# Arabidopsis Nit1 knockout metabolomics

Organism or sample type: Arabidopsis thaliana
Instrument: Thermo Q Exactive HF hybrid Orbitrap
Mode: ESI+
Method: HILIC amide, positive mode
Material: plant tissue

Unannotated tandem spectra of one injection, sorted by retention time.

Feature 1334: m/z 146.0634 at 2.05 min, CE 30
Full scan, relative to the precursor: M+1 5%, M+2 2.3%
1) 53.0390/3
2) 55.0546/25
3) 56.0498/2
4) 58.9953/3
5) 61.0111/19
6) 65.0057/10
7) 75.0264/3
8) 81.0336/6
9) 82.0652/18
10) 87.0263/23
11) 98.0598/14
12) 101.0420/20
13) 118.0650/4
14) 121.9661/18
15) 122.9701/10
16) 128.0496/10
17) 128.0709/5
18) 129.0366/6
19) 146.0608/100

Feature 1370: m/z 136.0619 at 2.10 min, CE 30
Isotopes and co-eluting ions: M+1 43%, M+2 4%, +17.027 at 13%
1) 94.0400/1
2) 119.0354/2
3) 136.0619/100

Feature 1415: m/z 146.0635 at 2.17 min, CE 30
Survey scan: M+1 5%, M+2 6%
1) 55.0547/20
2) 61.0109/22
3) 62.9293/5
4) 65.0059/6
5) 70.0652/3
6) 75.0264/3
7) 81.0337/4
8) 82.0652/19
9) 86.0600/9
10) 87.0264/16
11) 90.8615/2
12) 98.0602/16
13) 101.0422/26
14) 118.0653/14
15) 121.9663/17
16) 122.9698/14
17) 128.0493/5
18) 129.0369/4
19) 146.0608/100

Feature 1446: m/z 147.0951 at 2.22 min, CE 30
1) 64.9275/8
2) 85.0762/8
3) 105.9539/3
4) 123.9645/67
5) 132.0714/5
6) 147.0951/100

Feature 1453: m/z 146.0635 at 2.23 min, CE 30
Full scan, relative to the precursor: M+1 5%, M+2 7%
1) 55.0546/20
2) 56.0498/3
3) 61.0108/21
4) 65.0055/5
5) 75.0264/3
6) 78.9502/2
7) 80.0410/2
8) 81.0337/3
9) 82.0652/18
10) 84.0443/3
11) 86.0599/3
12) 87.0265/18
13) 98.0599/14
14) 100.0753/2
15) 101.0421/22
16) 118.0651/3
17) 121.9660/11
18) 122.9694/9
19) 128.0491/12
20) 128.0700/3
21) 129.0366/3
22) 146.0606/100

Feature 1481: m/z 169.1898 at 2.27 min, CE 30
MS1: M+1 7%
1) 59.0494/9
2) 101.0598/100
3) 169.1897/68

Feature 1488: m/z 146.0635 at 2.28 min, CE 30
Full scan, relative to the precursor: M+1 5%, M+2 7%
1) 55.0546/19
2) 56.0502/2
3) 58.9952/2
4) 61.0111/15
5) 62.9292/2
6) 65.0057/4
7) 81.0336/3
8) 82.0651/12
9) 87.0265/16
10) 95.0001/2
11) 98.0597/11
12) 100.0756/2
13) 101.0419/13
14) 118.0657/2
15) 121.9661/11
16) 122.9696/3
17) 128.0493/9
18) 129.0366/3
19) 144.0760/2
20) 146.0605/100

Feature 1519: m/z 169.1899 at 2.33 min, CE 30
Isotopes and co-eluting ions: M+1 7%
1) 59.0495/8
2) 101.0598/100
3) 169.1898/72

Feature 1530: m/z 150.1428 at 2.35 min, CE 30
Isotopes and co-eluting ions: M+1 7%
1) 60.0810/9
2) 91.0692/100
3) 150.1427/28

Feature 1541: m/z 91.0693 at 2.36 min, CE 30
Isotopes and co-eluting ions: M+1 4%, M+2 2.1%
1) 65.0388/1
2) 91.0692/100

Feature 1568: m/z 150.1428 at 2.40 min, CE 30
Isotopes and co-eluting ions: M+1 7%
1) 60.0811/8
2) 91.0693/100
3) 150.1429/27

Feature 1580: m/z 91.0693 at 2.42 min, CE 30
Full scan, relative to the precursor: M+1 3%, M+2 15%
1) 65.0388/12
2) 91.0692/100

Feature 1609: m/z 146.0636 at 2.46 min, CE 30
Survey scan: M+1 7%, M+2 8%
1) 55.0547/49
2) 61.0110/57
3) 65.0058/11
4) 75.0264/8
5) 81.0338/9
6) 82.0651/46
7) 87.0264/30
8) 98.0601/32
9) 100.0759/7
10) 101.0422/41
11) 107.8756/6
12) 114.0915/7
13) 121.9664/27
14) 122.9701/14
15) 128.0500/9
16) 146.0620/100

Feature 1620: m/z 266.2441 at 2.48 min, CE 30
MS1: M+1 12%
1) 102.1278/100
2) 109.0285/9

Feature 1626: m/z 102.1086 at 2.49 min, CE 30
1) 58.0654/40
2) 72.0809/19
3) 74.0965/100

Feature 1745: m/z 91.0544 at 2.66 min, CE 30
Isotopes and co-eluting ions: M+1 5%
1) 65.0388/14
2) 91.0544/100

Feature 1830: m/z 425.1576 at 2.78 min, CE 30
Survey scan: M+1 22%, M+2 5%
1) 184.0726/1
2) 218.8112/1
3) 425.1567/100

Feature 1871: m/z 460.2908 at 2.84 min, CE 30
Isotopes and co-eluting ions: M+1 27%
1) 74.0965/100

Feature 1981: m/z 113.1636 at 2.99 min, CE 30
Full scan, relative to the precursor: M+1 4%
1) 67.0543/19
2) 70.0288/100
3) 96.0078/36

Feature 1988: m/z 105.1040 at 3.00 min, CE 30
1) 58.0654/6
2) 59.0688/8
3) 60.0811/70
4) 61.0844/100

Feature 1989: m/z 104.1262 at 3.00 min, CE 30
1) 58.0654/8
2) 60.0811/100

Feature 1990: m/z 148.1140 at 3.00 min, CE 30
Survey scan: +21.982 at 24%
1) 60.0810/15
2) 84.0446/1
3) 89.0407/7
4) 148.1139/100

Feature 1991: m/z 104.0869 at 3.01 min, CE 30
1) 58.0654/9
2) 60.0811/100

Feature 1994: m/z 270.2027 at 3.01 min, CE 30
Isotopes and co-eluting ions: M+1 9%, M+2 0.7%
1) 104.1070/100

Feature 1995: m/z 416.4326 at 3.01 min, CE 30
1) 116.9489/46
2) 129.0340/48
3) 220.0489/100
4) 343.2733/46
5) 358.8286/46
6) 395.6977/44

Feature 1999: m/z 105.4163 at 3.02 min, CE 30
1) 58.0655/6
2) 59.0688/9
3) 60.0811/72
4) 61.0844/100

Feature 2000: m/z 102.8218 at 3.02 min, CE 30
1) 61.4410/100

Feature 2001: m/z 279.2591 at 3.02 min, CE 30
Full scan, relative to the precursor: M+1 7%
1) 104.1071/97
2) 113.1635/100

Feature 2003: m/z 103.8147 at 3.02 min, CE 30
1) 58.0654/9
2) 60.0811/100

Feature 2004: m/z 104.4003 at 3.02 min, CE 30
1) 58.0655/8
2) 60.0811/100

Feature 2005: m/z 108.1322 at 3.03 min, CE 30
1) 58.0655/2
2) 59.0732/1
3) 60.0811/11
4) 61.0873/7
5) 108.1321/100

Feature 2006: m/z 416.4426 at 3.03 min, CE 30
1) 55.4287/82
2) 58.2666/91
3) 78.7854/91
4) 82.4316/86
5) 90.6788/79
6) 100.8346/87
7) 118.0007/100
8) 310.0594/92

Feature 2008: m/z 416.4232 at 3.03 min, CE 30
1) 54.8940/53
2) 148.1106/50
3) 220.0674/100
4) 346.0708/57

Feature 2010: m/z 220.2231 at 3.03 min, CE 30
1) 54.9308/85
2) 90.0550/93
3) 141.0005/100
4) 142.0044/91
5) 203.0574/81

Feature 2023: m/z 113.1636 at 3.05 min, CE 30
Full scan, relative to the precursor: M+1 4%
1) 52.0171/100
2) 53.9470/94
3) 89.9563/100

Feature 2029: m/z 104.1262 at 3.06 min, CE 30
1) 58.0654/9
2) 60.0811/100

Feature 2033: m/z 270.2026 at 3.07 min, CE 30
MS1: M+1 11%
1) 104.1071/100

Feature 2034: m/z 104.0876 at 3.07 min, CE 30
1) 58.0654/9
2) 60.0811/100

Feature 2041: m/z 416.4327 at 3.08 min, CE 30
1) 119.0857/100
2) 120.0889/60
3) 135.0796/62
4) 205.0858/55

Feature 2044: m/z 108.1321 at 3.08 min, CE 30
1) 58.0655/2
2) 60.0811/13
3) 61.0874/8
4) 108.1321/100

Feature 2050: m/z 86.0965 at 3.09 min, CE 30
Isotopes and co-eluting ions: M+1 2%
1) 69.0700/7
2) 86.0965/100

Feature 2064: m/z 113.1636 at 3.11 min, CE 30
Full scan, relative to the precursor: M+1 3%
1) 53.0089/51
2) 53.9457/55
3) 67.0545/100
4) 70.0288/57
5) 77.9208/50
6) 95.0491/74
7) 96.0082/58

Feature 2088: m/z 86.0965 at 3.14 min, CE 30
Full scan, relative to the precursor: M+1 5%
1) 69.0701/7
2) 86.0965/100

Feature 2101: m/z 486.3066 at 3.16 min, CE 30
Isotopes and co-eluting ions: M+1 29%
1) 83.0856/10
2) 100.1120/100

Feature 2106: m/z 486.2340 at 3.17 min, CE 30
1) 83.0856/10
2) 100.1121/100

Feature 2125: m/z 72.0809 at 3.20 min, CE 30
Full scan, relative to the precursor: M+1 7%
1) 55.0546/1
2) 72.0809/100

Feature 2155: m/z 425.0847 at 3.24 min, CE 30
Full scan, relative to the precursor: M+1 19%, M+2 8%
1) 94.0517/4
2) 131.1675/4
3) 184.0730/12
4) 218.2375/16
5) 425.0857/100

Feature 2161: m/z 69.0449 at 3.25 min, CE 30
1) 69.0449/100

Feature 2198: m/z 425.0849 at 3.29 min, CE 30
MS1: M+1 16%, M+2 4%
1) 73.9041/4
2) 117.8687/4
3) 129.9904/5
4) 184.0732/18
5) 229.7657/5
6) 237.7619/5
7) 282.2597/5
8) 367.1376/8
9) 389.1708/4
10) 425.0848/100

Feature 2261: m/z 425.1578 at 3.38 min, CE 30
1) 78.8793/1
2) 181.7775/1
3) 184.0741/1
4) 263.0321/3
5) 367.1346/1
6) 425.1579/100

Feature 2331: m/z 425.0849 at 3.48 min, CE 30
1) 58.9618/11
2) 59.9402/10
3) 112.0763/13
4) 139.0247/11
5) 161.9503/10
6) 184.0729/22
7) 202.2330/11
8) 329.1618/11
9) 425.0866/100

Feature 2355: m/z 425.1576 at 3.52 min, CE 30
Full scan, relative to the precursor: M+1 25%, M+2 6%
1) 112.0756/2
2) 140.0701/1
3) 184.0731/1
4) 217.1557/2
5) 367.1352/3
6) 425.1573/100

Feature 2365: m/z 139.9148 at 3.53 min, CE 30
1) 80.9787/17
2) 92.9123/16
3) 96.0636/17
4) 112.0475/17
5) 122.0429/100
6) 125.0234/29

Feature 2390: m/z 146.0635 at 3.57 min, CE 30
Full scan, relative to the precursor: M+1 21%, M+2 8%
1) 55.0546/68
2) 61.0110/56
3) 65.0058/26
4) 75.0264/23
5) 81.0338/11
6) 82.0652/41
7) 86.0604/6
8) 87.0265/40
9) 98.0599/40
10) 101.0422/54
11) 119.0301/6
12) 128.0710/6
13) 129.0376/6
14) 146.0627/100

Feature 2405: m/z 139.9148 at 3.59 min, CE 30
1) 94.0652/42
2) 112.0474/100
3) 122.0432/62
4) 129.8239/45
5) 139.9150/51

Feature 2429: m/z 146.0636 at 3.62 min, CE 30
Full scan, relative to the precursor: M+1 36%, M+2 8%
1) 50.0769/6
2) 55.0546/68
3) 61.0110/63
4) 65.0059/35
5) 75.0264/11
6) 81.0335/31
7) 82.0651/56
8) 86.0597/7
9) 87.0265/44
10) 98.0603/43
11) 101.0421/65
12) 115.0326/6
13) 129.0370/11
14) 146.0630/100

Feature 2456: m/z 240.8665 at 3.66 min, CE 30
1) 139.9148/100

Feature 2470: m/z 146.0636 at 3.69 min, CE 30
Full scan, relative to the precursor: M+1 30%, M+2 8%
1) 55.0546/67
2) 61.0110/66
3) 65.0056/26
4) 67.0553/5
5) 70.0651/11
6) 75.0264/7
7) 81.0336/12
8) 82.0653/55
9) 87.0264/42
10) 98.0600/37
11) 101.0419/63
12) 119.9202/6
13) 121.9661/7
14) 122.9697/12
15) 129.0370/8
16) 146.0627/100

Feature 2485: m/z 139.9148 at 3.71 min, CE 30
1) 97.0286/10
2) 125.0235/100

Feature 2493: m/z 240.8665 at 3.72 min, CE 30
1) 139.9148/100

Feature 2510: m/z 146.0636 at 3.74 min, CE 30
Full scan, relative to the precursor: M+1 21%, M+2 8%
1) 55.0546/61
2) 61.0110/78
3) 65.0059/13
4) 75.0263/12
5) 81.0334/10
6) 82.0652/73
7) 87.0263/45
8) 98.0601/37
9) 101.0422/61
10) 129.0368/9
11) 146.0625/100

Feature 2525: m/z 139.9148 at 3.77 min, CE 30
1) 97.0284/10
2) 125.0235/100

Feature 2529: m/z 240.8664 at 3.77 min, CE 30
1) 139.9148/100
